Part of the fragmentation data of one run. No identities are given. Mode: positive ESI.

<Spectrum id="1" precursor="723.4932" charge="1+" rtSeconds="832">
<moz>120.9667 184.0736 185.0788 247.0874 438.4817 585.3417 603.5333 625.5175 663.4960 723.4985</moz>
<rel>19 60 5 3 3 3 44 100 4 35</rel>
</Spectrum>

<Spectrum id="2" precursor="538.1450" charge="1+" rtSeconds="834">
<moz>71.9822 71.9862 184.0735 223.0637 281.0518 297.0836 299.0619 301.0601 397.3269 417.0356</moz>
<rel>5 13 24 100 12 7 68 12 28 5</rel>
</Spectrum>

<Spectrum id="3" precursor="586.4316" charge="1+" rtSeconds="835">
<moz>181.0505 184.0740 204.2122 209.0815 253.0711 309.1348 327.1431 332.9158 416.0205</moz>
<rel>10 23 4 7 100 10 10 5 5</rel>
</Spectrum>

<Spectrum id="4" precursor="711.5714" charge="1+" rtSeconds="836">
<moz>58.8892 59.0306 71.0270 71.0312 136.1789 173.8301 184.0733 206.0503 553.3136 711.5721</moz>
<rel>3 4 65 10 5 5 58 5 5 100</rel>
</Spectrum>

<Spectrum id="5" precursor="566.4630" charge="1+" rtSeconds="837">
<moz>72.0937 72.0974 89.0601 133.0862 135.0390 184.0734 311.2946 425.8988</moz>
<rel>10 2 2 3 2 46 100 2</rel>
</Spectrum>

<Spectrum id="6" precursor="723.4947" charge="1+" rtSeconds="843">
<moz>120.9661 184.0736 185.0773 212.1919 441.2400 442.4814 603.5359 625.5169 654.3179 723.4933</moz>
<rel>17 61 3 3 4 3 36 100 3 38</rel>
</Spectrum>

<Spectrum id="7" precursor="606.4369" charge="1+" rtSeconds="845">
<moz>179.9300 184.0730 249.2133 304.8239 322.1660 391.6944 434.2907 546.4155 606.4399</moz>
<rel>7 40 5 6 100 7 25 13 45</rel>
</Spectrum>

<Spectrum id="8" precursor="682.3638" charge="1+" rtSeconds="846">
<moz>184.0736 220.1805 264.2686 286.2517 305.0891 577.4588 581.2417 637.3062</moz>
<rel>99 7 9 6 8 38 34 100</rel>
</Spectrum>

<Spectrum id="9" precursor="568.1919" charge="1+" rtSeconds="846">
<moz>99.0448 184.0738 223.0632 237.0797 281.0516 297.0815 299.0620 355.0701 371.1020 415.0376</moz>
<rel>18 23 34 64 17 26 100 90 80 23</rel>
</Spectrum>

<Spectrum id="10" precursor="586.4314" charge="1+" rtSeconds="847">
<moz>71.0863 181.0504 184.0743 185.2235 209.0820 235.0606 253.0706 271.0827 309.1342 327.1454</moz>
<rel>2 12 10 2 12 2 100 9 15 12</rel>
</Spectrum>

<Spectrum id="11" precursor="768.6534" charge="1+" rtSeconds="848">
<moz>157.0669 184.0735 267.2682 341.3051 367.3208 441.3389 467.3546 633.5816 733.6158 751.6063</moz>
<rel>9 39 10 29 22 95 100 18 69 13</rel>
</Spectrum>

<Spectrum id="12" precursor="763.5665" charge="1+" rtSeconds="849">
<moz>184.0736 229.9337 381.2975 394.8835 407.2943 483.2864 694.7792 723.4277 723.5430 747.5928</moz>
<rel>52 2 84 2 60 8 2 3 3 100</rel>
</Spectrum>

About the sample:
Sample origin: Mus musculus
Acquired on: Q Exactive
Sample: extract: chloroform lipid extract, 3x diluted; genotype: wild type; material: whole brain
Dataset: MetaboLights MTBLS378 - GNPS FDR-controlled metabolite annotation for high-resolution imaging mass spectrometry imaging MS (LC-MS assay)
